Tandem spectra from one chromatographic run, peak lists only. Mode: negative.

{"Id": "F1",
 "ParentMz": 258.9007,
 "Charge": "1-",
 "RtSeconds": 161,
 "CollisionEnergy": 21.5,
 "mz": [200.858, 99.924],
 "height": [100, 5]}

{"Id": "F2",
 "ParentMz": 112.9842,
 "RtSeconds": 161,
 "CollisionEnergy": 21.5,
 "mz": [68.994, 112.984, 69.533],
 "height": [100, 11, 4]}

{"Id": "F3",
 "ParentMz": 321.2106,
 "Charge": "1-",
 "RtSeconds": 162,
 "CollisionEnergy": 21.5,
 "mz": [321.210, 70.681, 70.677, 96.959],
 "height": [100, 1, 1, 1]}

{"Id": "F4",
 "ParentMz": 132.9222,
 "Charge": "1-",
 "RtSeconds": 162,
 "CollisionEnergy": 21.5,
 "mz": [115.919, 132.922, 100.932, 116.920],
 "height": [100, 22, 7, 4]}

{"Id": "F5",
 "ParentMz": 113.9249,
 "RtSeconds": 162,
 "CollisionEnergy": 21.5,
 "mz": [113.925, 68.994, 69.998, 97.930, 71.057, 71.053, 71.060, 83.055],
 "height": [100, 20, 20, 10, 3, 2, 1, 1]}

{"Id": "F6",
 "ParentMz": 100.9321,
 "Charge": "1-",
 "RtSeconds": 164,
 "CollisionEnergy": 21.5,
 "mz": [100.932, 78.058],
 "height": [100, 1]}

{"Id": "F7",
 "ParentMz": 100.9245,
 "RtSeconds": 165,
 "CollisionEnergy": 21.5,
 "mz": [100.932, 100.924, 99.924, 100.899, 100.962],
 "height": [100, 67, 49, 1, 1]}

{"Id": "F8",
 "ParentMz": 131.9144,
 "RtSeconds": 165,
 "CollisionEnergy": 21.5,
 "mz": [115.919, 99.924, 69.030, 100.932],
 "height": [100, 23, 18, 5]}

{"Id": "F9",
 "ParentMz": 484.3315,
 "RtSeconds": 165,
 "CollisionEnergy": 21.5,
 "mz": [287.286, 484.331, 288.291, 260.776, 370.086, 360.014],
 "height": [100, 100, 11, 5, 5, 5]}

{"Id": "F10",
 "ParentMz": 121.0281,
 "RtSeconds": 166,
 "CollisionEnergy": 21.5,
 "mz": [121.028, 94.028, 102.928],
 "height": [100, 5, 3]}

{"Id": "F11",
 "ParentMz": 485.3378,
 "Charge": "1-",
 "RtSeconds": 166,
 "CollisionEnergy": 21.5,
 "mz": [288.293, 485.338, 196.037, 53.928],
 "height": [100, 91, 8, 5]}

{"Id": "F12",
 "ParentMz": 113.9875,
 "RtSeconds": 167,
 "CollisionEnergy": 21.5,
 "mz": [68.994, 69.998, 97.930, 71.024, 113.988, 84.089],
 "height": [100, 96, 54, 23, 19, 6]}

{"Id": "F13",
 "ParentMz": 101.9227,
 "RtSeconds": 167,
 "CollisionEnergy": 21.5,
 "mz": [99.924, 101.923],
 "height": [100, 29]}

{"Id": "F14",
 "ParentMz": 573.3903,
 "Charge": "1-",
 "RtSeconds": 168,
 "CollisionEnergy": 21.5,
 "mz": [513.369, 288.293, 57.042],
 "height": [100, 32, 6]}

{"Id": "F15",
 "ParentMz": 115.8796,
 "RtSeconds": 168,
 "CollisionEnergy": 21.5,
 "mz": [99.924, 70.879, 115.880],
 "height": [100, 11, 6]}

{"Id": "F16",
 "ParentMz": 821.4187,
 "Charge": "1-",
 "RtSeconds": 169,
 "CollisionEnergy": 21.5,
 "mz": [69.041, 115.075, 129.091, 101.060, 403.161, 125.023, 505.232, 635.325, 421.169, 59.012],
 "height": [100, 35, 27, 13, 9, 7, 6, 6, 6, 5]}

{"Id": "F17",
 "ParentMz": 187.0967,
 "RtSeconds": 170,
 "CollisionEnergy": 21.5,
 "mz": [187.097, 125.096, 113.925, 98.938, 71.054, 97.930, 71.058, 99.924, 142.928, 159.893],
 "height": [100, 38, 30, 15, 15, 10, 9, 9, 8, 6]}

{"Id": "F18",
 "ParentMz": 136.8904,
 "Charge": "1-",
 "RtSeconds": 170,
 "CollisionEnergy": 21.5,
 "mz": [136.890, 93.033, 93.045, 112.935],
 "height": [100, 5, 4, 2]}

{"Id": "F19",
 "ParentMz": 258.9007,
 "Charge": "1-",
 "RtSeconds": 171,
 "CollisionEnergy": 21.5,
 "mz": [200.858, 99.924],
 "height": [100, 4]}

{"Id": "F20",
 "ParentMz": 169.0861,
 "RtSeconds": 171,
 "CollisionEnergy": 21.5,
 "mz": [125.096, 169.086, 71.049, 50.981, 128.063],
 "height": [100, 38, 11, 6, 6]}

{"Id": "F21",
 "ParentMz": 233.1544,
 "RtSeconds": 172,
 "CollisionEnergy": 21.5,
 "mz": [233.154, 188.943, 144.081, 151.086, 106.927, 84.087],
 "height": [100, 3, 2, 2, 2, 2]}

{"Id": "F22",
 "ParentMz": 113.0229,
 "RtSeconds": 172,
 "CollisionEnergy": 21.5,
 "mz": [68.994],
 "height": [100]}

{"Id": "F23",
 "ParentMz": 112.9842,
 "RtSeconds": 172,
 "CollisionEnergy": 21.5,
 "mz": [68.994, 112.984],
 "height": [100, 10]}

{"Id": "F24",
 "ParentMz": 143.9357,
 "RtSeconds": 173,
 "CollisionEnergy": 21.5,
 "mz": [115.919, 100.932],
 "height": [100, 36]}

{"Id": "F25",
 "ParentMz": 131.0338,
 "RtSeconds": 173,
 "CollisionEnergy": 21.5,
 "mz": [113.925, 99.924, 87.044, 131.034, 85.064, 98.937, 70.904],
 "height": [100, 83, 25, 15, 9, 6, 5]}

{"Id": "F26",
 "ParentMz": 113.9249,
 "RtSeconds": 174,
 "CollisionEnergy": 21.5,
 "mz": [113.925, 68.994, 69.998, 97.930],
 "height": [100, 18, 16, 9]}

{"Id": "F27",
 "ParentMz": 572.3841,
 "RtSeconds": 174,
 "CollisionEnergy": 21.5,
 "mz": [512.363, 287.287, 513.370, 71.054, 71.058, 512.289, 56.930, 288.292, 299.914, 516.062],
 "height": [100, 28, 21, 13, 8, 6, 5, 4, 4, 4]}

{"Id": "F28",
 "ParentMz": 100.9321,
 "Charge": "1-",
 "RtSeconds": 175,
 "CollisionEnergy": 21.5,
 "mz": [100.932, 100.925, 99.924, 100.902, 100.895, 99.894, 100.958, 100.965],
 "height": [100, 66, 46, 1, 1, 1, 1, 1]}

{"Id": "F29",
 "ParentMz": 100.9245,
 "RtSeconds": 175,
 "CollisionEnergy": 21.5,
 "mz": [100.925, 83.929],
 "height": [100, 1]}

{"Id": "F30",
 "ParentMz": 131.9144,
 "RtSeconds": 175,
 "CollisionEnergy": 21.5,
 "mz": [115.919, 99.924, 100.932],
 "height": [100, 22, 6]}

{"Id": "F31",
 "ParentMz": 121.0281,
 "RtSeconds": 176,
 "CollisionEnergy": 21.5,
 "mz": [121.028, 69.004, 108.061, 88.115],
 "height": [100, 71, 3, 3]}

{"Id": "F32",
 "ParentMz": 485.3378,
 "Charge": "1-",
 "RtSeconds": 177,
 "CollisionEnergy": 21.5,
 "mz": [288.293, 485.338, 196.037, 53.928],
 "height": [100, 100, 8, 6]}

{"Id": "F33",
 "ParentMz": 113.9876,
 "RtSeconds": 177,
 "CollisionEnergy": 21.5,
 "mz": [68.994, 69.998, 97.930, 113.988],
 "height": [100, 62, 58, 18]}

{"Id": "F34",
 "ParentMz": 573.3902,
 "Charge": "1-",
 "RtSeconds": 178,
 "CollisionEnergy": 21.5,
 "mz": [513.369, 288.293, 57.042],
 "height": [100, 30, 6]}

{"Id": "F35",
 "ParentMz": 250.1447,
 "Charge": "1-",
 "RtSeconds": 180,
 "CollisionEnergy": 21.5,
 "mz": [250.145, 237.121, 59.005, 120.048],
 "height": [100, 3, 3, 2]}

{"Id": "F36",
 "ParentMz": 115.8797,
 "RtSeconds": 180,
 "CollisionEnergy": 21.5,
 "mz": [99.924, 70.880],
 "height": [100, 12]}

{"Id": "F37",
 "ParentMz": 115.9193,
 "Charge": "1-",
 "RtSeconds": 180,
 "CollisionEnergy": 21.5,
 "mz": [115.919, 99.924],
 "height": [100, 11]}

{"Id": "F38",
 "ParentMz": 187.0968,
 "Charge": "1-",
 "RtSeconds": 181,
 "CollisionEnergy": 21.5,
 "mz": [187.097, 113.925, 125.096, 70.064, 97.930, 98.938, 99.924, 142.928, 143.897, 70.068],
 "height": [100, 36, 35, 32, 17, 15, 14, 11, 8, 8]}

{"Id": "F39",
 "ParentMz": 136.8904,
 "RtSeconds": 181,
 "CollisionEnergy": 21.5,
 "mz": [136.890, 93.033, 93.044, 99.924, 55.000],
 "height": [100, 14, 5, 3, 2]}

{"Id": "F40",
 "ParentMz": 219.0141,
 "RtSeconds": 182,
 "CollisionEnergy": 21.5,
 "mz": [219.175, 219.219, 219.130, 219.210, 219.070],
 "height": [100, 1, 1, 1, 1]}

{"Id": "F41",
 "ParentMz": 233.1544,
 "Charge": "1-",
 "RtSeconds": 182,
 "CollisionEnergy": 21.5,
 "mz": [233.154, 70.948, 70.943, 188.941, 93.979, 95.062],
 "height": [100, 8, 5, 2, 2, 2]}

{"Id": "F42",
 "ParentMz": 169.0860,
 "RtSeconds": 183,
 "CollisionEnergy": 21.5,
 "mz": [125.096, 169.085, 71.049, 97.944, 80.063],
 "height": [100, 32, 8, 7, 7]}

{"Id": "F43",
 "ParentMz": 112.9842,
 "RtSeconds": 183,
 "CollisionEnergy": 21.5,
 "mz": [68.994, 112.984],
 "height": [100, 10]}

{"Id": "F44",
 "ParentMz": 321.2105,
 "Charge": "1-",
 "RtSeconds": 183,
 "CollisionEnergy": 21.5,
 "mz": [321.211, 321.289, 321.133],
 "height": [100, 1, 1]}

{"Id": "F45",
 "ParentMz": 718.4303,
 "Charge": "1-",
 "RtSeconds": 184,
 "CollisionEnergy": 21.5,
 "mz": [658.409, 279.232, 171.101, 71.055, 71.059, 627.129, 539.971, 288.723, 383.471, 360.735],
 "height": [100, 57, 39, 17, 12, 6, 6, 5, 5, 5]}

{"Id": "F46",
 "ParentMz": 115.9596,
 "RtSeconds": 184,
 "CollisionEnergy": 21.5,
 "mz": [99.924, 71.053, 115.960, 71.057],
 "height": [100, 7, 7, 6]}

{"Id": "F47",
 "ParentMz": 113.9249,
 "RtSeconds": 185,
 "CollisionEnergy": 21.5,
 "mz": [113.925, 68.994, 69.998, 97.930],
 "height": [100, 16, 12, 11]}

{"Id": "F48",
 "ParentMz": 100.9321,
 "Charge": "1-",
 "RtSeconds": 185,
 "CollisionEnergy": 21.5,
 "mz": [100.932, 100.925, 99.924, 100.962, 100.898, 100.891, 101.023],
 "height": [100, 67, 45, 1, 1, 1, 1]}

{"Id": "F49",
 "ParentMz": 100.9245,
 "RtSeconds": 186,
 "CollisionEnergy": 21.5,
 "mz": [100.925, 77.045],
 "height": [100, 1]}

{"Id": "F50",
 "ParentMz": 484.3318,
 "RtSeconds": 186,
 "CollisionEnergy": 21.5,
 "mz": [484.331, 287.286, 288.293, 196.037],
 "height": [100, 99, 14, 7]}

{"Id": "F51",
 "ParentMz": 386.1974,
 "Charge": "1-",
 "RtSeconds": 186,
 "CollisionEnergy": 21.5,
 "mz": [386.198, 68.954, 68.958, 371.173, 199.850],
 "height": [100, 51, 33, 7, 5]}

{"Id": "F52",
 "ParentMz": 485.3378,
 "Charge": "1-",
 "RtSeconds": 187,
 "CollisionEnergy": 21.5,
 "mz": [485.338, 288.293, 196.037, 53.928],
 "height": [100, 100, 8, 6]}

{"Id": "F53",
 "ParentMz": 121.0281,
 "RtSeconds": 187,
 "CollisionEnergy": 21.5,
 "mz": [121.028, 100.924, 64.981],
 "height": [100, 3, 3]}

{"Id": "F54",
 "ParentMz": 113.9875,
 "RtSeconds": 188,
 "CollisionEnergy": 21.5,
 "mz": [69.998, 68.994, 97.930, 113.988, 74.881],
 "height": [100, 98, 64, 18, 7]}

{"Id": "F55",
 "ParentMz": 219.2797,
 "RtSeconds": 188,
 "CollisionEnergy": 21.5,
 "mz": [219.175, 219.131, 219.219, 219.210],
 "height": [100, 1, 1, 1]}

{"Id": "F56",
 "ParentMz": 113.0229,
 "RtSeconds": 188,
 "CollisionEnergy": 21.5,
 "mz": [68.994],
 "height": [100]}

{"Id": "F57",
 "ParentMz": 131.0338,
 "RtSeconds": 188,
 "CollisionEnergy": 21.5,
 "mz": [99.924, 113.925, 87.044, 71.055, 131.034, 85.064, 71.058, 71.049, 98.938],
 "height": [100, 81, 29, 18, 14, 10, 9, 6, 5]}

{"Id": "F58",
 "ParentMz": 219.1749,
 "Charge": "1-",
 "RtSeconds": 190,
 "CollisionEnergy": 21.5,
 "mz": [219.175, 219.131, 219.219, 219.210],
 "height": [100, 1, 1, 1]}

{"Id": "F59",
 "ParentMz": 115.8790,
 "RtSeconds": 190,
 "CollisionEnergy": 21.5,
 "mz": [99.924, 115.879],
 "height": [100, 5]}

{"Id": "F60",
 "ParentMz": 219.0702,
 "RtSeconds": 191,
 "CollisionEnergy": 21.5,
 "mz": [219.175, 219.131, 219.219, 219.210],
 "height": [100, 1, 1, 1]}

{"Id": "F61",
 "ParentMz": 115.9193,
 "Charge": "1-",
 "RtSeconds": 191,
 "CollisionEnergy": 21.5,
 "mz": [115.919, 99.924, 70.232],
 "height": [100, 10, 1]}

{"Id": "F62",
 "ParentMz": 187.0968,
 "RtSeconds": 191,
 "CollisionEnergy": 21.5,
 "mz": [187.097, 125.096, 113.925, 99.924, 97.930, 98.938, 142.928, 158.892, 159.893, 116.927],
 "height": [100, 33, 26, 17, 10, 10, 9, 7, 7, 6]}

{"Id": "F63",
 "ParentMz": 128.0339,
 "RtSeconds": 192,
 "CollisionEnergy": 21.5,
 "mz": [128.034, 99.924, 67.095, 58.027],
 "height": [100, 41, 21, 20]}

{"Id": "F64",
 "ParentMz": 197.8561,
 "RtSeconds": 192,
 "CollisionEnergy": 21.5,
 "mz": [197.856, 60.028, 196.149, 112.984, 71.048],
 "height": [100, 4, 4, 4, 4]}

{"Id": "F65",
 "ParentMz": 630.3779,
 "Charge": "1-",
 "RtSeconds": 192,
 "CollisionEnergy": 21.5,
 "mz": [279.233, 171.102, 630.375, 476.278, 288.157, 85.004, 52.910, 97.035],
 "height": [100, 75, 48, 11, 9, 9, 8, 8]}

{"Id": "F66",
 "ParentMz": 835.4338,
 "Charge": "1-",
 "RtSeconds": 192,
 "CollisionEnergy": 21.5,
 "mz": [129.091, 115.075, 71.055, 71.050, 101.059, 71.059, 125.023, 635.328, 421.170, 759.193],
 "height": [100, 49, 40, 25, 24, 22, 22, 19, 17, 15]}

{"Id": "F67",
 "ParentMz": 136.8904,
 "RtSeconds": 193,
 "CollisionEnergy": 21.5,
 "mz": [136.891, 93.033, 93.044, 129.933, 57.897],
 "height": [100, 7, 5, 2, 2]}

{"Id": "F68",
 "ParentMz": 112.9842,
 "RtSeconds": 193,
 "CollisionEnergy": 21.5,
 "mz": [68.994, 112.984],
 "height": [100, 10]}

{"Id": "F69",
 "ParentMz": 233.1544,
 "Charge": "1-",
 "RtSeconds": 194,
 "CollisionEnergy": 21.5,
 "mz": [233.154, 51.983, 86.972, 187.968, 93.955, 144.854, 131.842],
 "height": [100, 2, 2, 2, 2, 2, 2]}

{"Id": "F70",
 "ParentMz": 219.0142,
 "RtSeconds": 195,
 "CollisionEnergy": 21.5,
 "mz": [219.175, 219.130, 219.219, 219.280],
 "height": [100, 1, 1, 1]}

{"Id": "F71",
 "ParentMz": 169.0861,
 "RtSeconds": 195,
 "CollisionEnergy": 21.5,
 "mz": [125.096, 134.893, 169.086, 71.049, 80.909, 69.929],
 "height": [100, 39, 33, 11, 7, 7]}

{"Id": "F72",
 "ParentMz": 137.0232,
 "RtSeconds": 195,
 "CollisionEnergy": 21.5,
 "mz": [137.023, 93.033, 93.044],
 "height": [100, 86, 43]}

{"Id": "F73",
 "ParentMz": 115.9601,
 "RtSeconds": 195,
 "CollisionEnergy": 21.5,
 "mz": [99.924, 115.961],
 "height": [100, 7]}

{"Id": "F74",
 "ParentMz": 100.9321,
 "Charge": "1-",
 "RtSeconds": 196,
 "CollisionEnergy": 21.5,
 "mz": [100.932, 69.065, 69.069, 66.065],
 "height": [100, 8, 4, 1]}

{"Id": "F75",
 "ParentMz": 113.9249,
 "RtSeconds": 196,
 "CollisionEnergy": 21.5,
 "mz": [113.925, 69.998, 68.994, 97.930, 99.887, 70.028, 62.087],
 "height": [100, 20, 19, 9, 1, 1, 1]}

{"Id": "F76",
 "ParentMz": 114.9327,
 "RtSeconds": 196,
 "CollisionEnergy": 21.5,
 "mz": [114.933, 99.924, 97.930, 68.994],
 "height": [100, 81, 10, 9]}

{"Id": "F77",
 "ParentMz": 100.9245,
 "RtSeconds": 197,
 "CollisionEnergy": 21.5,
 "mz": [100.932, 100.924, 99.924, 100.902, 100.966],
 "height": [100, 71, 49, 1, 1]}

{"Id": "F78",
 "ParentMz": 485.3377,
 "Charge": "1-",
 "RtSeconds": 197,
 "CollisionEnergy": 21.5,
 "mz": [485.338, 288.292, 196.037, 53.927, 359.439, 248.081],
 "height": [100, 92, 7, 5, 4, 4]}

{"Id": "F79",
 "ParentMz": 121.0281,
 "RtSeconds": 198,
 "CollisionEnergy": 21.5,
 "mz": [121.028, 71.055, 71.048, 71.059, 94.028],
 "height": [100, 10, 5, 5, 4]}

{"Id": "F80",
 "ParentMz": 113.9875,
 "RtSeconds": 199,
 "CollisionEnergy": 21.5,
 "mz": [68.994, 69.998, 97.930, 113.987, 70.028, 70.091],
 "height": [100, 94, 74, 19, 8, 6]}

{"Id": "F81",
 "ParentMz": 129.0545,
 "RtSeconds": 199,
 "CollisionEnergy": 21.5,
 "mz": [99.924, 85.028, 115.920, 97.930],
 "height": [100, 65, 29, 24]}

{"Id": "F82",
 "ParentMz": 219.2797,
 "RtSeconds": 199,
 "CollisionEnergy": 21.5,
 "mz": [219.175, 219.219, 219.130, 219.210],
 "height": [100, 1, 1, 1]}

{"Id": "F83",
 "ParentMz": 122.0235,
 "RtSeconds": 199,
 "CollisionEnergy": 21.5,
 "mz": [122.023, 94.028, 95.012],
 "height": [100, 29, 9]}

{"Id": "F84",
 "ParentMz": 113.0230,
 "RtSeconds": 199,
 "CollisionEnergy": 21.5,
 "mz": [68.994],
 "height": [100]}

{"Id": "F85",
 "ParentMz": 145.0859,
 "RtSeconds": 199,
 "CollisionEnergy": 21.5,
 "mz": [115.919, 100.932, 99.924, 116.919, 101.932, 116.927],
 "height": [100, 65, 8, 7, 7, 5]}

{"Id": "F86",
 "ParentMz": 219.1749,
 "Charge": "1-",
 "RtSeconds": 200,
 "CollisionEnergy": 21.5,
 "mz": [219.175, 219.130, 219.219],
 "height": [100, 1, 1]}

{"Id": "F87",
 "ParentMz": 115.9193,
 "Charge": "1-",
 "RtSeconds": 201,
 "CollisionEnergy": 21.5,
 "mz": [115.919, 99.924],
 "height": [100, 11]}

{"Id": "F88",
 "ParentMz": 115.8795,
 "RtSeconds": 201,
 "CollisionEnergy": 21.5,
 "mz": [99.924, 115.880],
 "height": [100, 7]}

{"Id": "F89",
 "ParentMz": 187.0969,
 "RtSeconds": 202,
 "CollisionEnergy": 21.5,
 "mz": [187.097, 125.096, 113.925, 99.924, 115.919, 98.937, 97.930, 142.927, 122.016],
 "height": [100, 46, 25, 10, 7, 7, 6, 5, 4]}

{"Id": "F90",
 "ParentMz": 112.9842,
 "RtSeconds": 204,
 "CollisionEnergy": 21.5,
 "mz": [68.994, 112.984],
 "height": [100, 10]}

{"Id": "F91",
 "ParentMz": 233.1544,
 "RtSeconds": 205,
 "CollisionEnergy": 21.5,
 "mz": [233.154, 69.987, 69.991, 188.941, 123.096, 100.885, 103.908, 79.032],
 "height": [100, 14, 4, 2, 2, 2, 2, 2]}

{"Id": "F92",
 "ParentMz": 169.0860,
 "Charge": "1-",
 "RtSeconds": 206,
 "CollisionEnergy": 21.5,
 "mz": [125.096, 169.086, 134.893, 71.049, 100.948],
 "height": [100, 43, 22, 7, 6]}

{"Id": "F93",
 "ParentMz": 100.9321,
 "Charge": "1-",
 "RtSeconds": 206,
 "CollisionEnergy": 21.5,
 "mz": [100.932, 71.077, 83.929],
 "height": [100, 2, 1]}

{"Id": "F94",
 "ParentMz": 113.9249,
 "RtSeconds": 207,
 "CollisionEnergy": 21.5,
 "mz": [113.925, 69.998, 68.994, 97.930],
 "height": [100, 16, 12, 10]}

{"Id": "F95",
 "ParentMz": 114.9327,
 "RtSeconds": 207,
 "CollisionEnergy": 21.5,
 "mz": [114.933, 99.924, 97.930, 68.994],
 "height": [100, 83, 10, 5]}

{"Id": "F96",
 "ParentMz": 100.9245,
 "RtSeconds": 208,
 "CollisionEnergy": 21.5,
 "mz": [100.925, 83.929],
 "height": [100, 1]}

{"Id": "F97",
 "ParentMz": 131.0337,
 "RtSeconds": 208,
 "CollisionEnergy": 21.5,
 "mz": [99.924, 113.925, 87.043, 131.033, 128.056, 121.949],
 "height": [100, 96, 21, 7, 5, 4]}

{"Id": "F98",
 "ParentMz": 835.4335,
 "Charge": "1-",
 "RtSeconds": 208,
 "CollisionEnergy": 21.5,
 "mz": [129.091, 115.075, 71.054, 71.057, 101.059, 533.262, 125.023, 505.231, 59.012, 635.330],
 "height": [100, 48, 25, 22, 18, 17, 13, 12, 12, 11]}

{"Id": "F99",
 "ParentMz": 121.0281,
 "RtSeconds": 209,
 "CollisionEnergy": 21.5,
 "mz": [121.028, 70.732, 94.028, 62.544, 70.725, 52.494, 54.598, 51.533],
 "height": [100, 13, 5, 3, 3, 3, 2, 2]}

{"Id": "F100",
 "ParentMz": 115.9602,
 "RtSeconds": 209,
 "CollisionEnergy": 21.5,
 "mz": [99.924, 70.678],
 "height": [100, 16]}

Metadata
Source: Solanum lycopersicum
Acquired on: Thermo Q Exactive Plus Orbitrap
Study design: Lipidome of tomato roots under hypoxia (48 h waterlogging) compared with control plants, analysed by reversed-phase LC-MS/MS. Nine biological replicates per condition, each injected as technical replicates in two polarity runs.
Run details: strain: Moneymaker; treatment: control (no waterlogging); material: roots; extract: isopropanol/chloroform/methanol lipid extraction; method: C30 reversed phase, negative mode
Study: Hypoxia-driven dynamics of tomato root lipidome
